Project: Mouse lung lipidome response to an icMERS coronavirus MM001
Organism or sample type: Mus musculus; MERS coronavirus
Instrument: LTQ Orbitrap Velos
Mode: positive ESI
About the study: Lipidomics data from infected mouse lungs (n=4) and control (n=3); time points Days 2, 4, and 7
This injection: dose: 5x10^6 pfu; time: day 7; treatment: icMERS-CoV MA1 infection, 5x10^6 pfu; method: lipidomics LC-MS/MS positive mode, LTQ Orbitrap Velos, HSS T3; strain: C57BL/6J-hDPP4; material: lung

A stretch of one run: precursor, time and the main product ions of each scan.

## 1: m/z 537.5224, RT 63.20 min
mz;Abund
281.2613;1000
519.8837;691
225.2202;197
263.2736;165
299.3362;142
297.3068;141
282.2232;136
504.2369;130
141.1524;97
169.1061;77
127.1687;67
239.2765;57
113.1286;53
509.7338;53
183.1764;52
518.6145;50
151.1574;42
520.8580;40
137.1258;39
123.0567;38
267.2541;33
165.2076;29

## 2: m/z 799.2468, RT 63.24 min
mz;Abund
184.0702;1000
781.8392;450
658.8989;208
739.8003;204
740.9089;148
738.7831;136
630.4404;104
617.7433;96
756.5382;89
618.5583;82
656.7126;79
635.9017;73
614.8662;72
657.6926;70
755.6575;63
758.0120;51
675.6758;50
781.0211;47
633.1945;46
345.3026;44
592.1926;42
487.4524;41

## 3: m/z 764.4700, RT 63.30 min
mz;Abund
184.0732;1000
185.0768;229
640.5994;220
186.0776;104
301.0597;35
283.0484;28
149.0448;27
146.9821;23
151.0418;23
302.0598;22

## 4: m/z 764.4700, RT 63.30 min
mz;Abund
640.7772;1000
184.1234;908
623.6636;741
185.0923;243
507.2640;217
283.1589;188
747.0359;182
509.2335;165
407.4896;147
747.7053;133
508.3032;127
506.2941;109
433.2320;106
284.1690;103
282.1754;88
505.3036;81
285.1780;80
322.1898;80
389.3888;67
186.2373;65
431.2112;62
432.2406;46

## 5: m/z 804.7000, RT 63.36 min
mz;Abund
184.0757;1000
185.0495;200
786.8113;185
420.4273;122
186.0151;54
745.5438;36
663.7726;31
385.3530;26

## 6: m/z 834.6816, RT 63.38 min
mz;Abund
834.6791;1000
184.0734;104
652.6010;10

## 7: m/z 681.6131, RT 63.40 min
mz;Abund
663.7633;1000
576.5606;937
383.3640;767
408.4084;496
407.4309;476
664.7035;442
625.6759;298
623.7080;207
645.7253;134
381.3939;132
409.3566;125
575.6335;124
604.6606;118
615.6964;118
369.4201;117
263.3088;115
646.5860;112
379.3668;102
341.3186;92
382.4279;90
577.2042;87
607.7509;82

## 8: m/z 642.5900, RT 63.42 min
mz;Abund
625.6658;1000
607.6300;820
624.7571;442
341.3203;366
342.3664;336
340.3115;250
343.4184;247
339.3995;133
262.2918;81
369.4170;51
537.7187;41
383.4167;29
584.5404;24
355.3332;21

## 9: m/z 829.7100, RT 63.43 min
mz;Abund
184.1040;1000
811.9064;249
185.0917;115
770.8805;43
186.1913;36
800.0033;22

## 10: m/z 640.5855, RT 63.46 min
mz;Abund
623.6132;1000
605.6934;941
341.3569;756
339.3218;722
624.3245;31

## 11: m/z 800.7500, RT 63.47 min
mz;Abund
184.1667;1000
659.8594;217
741.8678;121
548.5369;71
655.8409;51
621.6155;47
502.4624;40
783.0186;34
757.7448;24

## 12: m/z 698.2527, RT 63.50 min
mz;Abund
221.0842;1000
225.0428;831
149.0449;654
239.0947;510
299.0619;446
295.1031;341
281.0513;327
167.0555;144
369.1221;126
311.2943;103
355.0698;101
312.2976;86
207.0319;76
209.0115;57
313.1137;55
147.0655;34
227.0219;32
267.2687;25
359.0283;25
285.0095;24

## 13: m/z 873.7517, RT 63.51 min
mz;Abund
688.7507;1000
815.8083;139
814.6871;134
855.9111;118
687.8904;109
184.0613;47
856.8790;42
788.7378;40
502.4161;40
733.7987;33
689.8727;30
831.8405;24
690.7787;24
843.8179;22

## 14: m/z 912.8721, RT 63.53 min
mz;Abund
895.7775;1000
854.8054;802
894.8829;471
852.7532;445
853.7725;431
794.7527;356
556.4983;341
615.6317;333
764.7188;135
614.4901;109
866.9379;83
877.0081;73
867.8206;73
727.7865;69
836.7875;65
627.7482;60
877.8958;54
876.1547;52
502.5647;52
522.7913;52
812.9818;51
613.5850;50

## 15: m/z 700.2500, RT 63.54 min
mz;Abund
221.0841;1000
225.0427;817
149.0449;695
239.0946;472
299.0617;347
295.1029;283
223.0805;267
222.0844;243
281.0511;232
227.0388;210
226.0431;187
167.0553;185
301.0588;182
297.0998;167
300.0622;156
241.0916;154
283.0487;145
151.0418;126
240.0958;106
371.1208;104
369.1215;100
282.0522;98

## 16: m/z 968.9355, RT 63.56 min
mz;Abund
908.6475;1000
950.9633;828
952.1090;749
522.7621;745
909.7732;289
786.7832;185
933.3250;181
608.7343;175
910.9092;140
629.5245;138
891.9257;137
925.9049;134
933.9995;133
952.9771;133
603.7390;131
787.4850;124
874.9116;122
386.3344;122
837.9608;107
601.7461;106
358.4242;106
923.0211;99

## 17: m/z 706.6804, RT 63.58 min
mz;Abund
184.0627;1000
579.4558;870
648.7517;717
580.4697;680
630.7484;495
601.6768;168
689.7444;137
688.8048;130
407.4835;111
409.4500;101
671.5972;70
453.3373;63
184.9046;62
687.9443;34
454.2944;32
629.8575;25
565.6666;21
650.8450;21

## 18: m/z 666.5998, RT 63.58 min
mz;Abund
649.7328;1000
631.7250;956
367.4240;707
339.3877;562
648.7628;387
313.3910;128
393.4479;119
610.5749;106
650.4476;56
551.6650;49
341.3958;44
630.7872;31
608.7751;28
609.6226;22
395.4507;22

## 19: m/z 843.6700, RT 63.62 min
mz;Abund
184.1214;1000
185.1217;222
825.9366;140
186.1320;52
658.6309;35

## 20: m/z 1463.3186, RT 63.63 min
mz;Abund
1445.3719;1000
1404.5396;705
1446.4587;583
836.6383;515
1069.8816;482
853.2461;418
839.9572;391
837.8821;375
943.8024;300
641.7596;290
729.4909;279
778.7015;275
1389.3539;259
852.2523;259
1240.0626;258
841.1426;253
1408.9137;246
1098.8763;244
1117.1990;229
887.4886;215
1420.4642;213
808.8491;207

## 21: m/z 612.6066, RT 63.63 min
mz;Abund
264.2694;1000
612.6094;316
265.2729;85

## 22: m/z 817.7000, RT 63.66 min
mz;Abund
184.0938;1000
799.8442;287
185.0795;264
186.1051;96

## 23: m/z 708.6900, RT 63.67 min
mz;Abund
184.0730;1000
185.0771;278
551.3295;178
607.3907;158
495.2645;114
186.0776;112
264.2685;108
106.9588;59
149.0887;52
388.0833;48
589.9192;44
567.8248;42
245.8007;41
96.9416;39
223.9423;39
175.9433;39
247.9892;37
286.7727;37
382.6884;36
123.1210;36

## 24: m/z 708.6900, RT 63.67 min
mz;Abund
663.5159;1000
650.6921;505
691.8004;400
632.6788;387
690.8669;287
603.6818;238
673.7280;196
184.1323;191
690.1260;131
631.6708;128
581.5143;112
649.6787;112
582.4858;110
185.1493;71
409.4380;56
672.7679;53
651.5439;51
652.5753;49
369.3746;41
577.7030;39
411.5064;36
649.0145;35

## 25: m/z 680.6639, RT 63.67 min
mz;Abund
264.2679;1000
662.7196;908
95.0855;656
282.2810;650
121.0462;528
395.9268;525
180.1090;511
434.7403;504
105.9268;495
644.0186;484
243.0876;472
398.0829;460
166.8086;459
313.1459;457
358.8426;451
637.6232;414

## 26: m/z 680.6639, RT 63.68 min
mz;Abund
662.8406;1000
622.6858;798
663.8365;389
604.7767;337
662.2056;231
383.3750;201
575.6558;155
407.4597;143
624.8161;105
379.4388;105
644.8240;79
623.8520;73
381.4230;60
620.8171;55
429.4732;52
634.7253;51
603.7582;50
617.8071;49
567.1337;40
568.5678;36
645.7204;36
583.3526;33

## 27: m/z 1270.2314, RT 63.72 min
mz;Abund
1252.2625;1000
1140.8459;493
884.6978;465
666.5867;383
1038.2262;281
1210.1073;274
615.5260;265
671.6981;253
687.4443;240
686.4545;222
571.6820;215
949.9039;214
585.3430;212
567.7672;211
907.8616;210
1092.8893;199
680.7464;195
633.5883;173
626.8064;169
667.6079;168
1253.1798;164
1122.5698;164

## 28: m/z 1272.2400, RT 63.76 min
mz;Abund
1254.4957;1000
645.5791;689
665.6615;577
938.0668;439
655.6614;398
1090.1482;343
664.5508;340
962.3643;325
1255.2549;316
646.6816;308
920.1055;299
614.4830;297
792.0354;296
661.4174;292
1227.0050;286
775.7397;273
644.5946;272
961.0480;271
659.5389;249
981.9971;248
633.5107;248
1199.1667;247

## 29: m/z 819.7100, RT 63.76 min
mz;Abund
184.0732;1000
186.0776;314
185.0768;294
187.0805;48
801.5363;30
264.2689;23
125.0006;21
260.3138;20

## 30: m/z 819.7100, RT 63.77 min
mz;Abund
184.0503;1000
185.0818;475
186.0936;462
801.8461;441
187.1412;101
760.7440;53
678.5099;52
776.7788;45
802.6831;42
504.4809;40
790.0958;37
695.7916;36
759.9808;35
634.6311;27
775.9155;27
478.4698;25
801.1095;22
799.9344;20
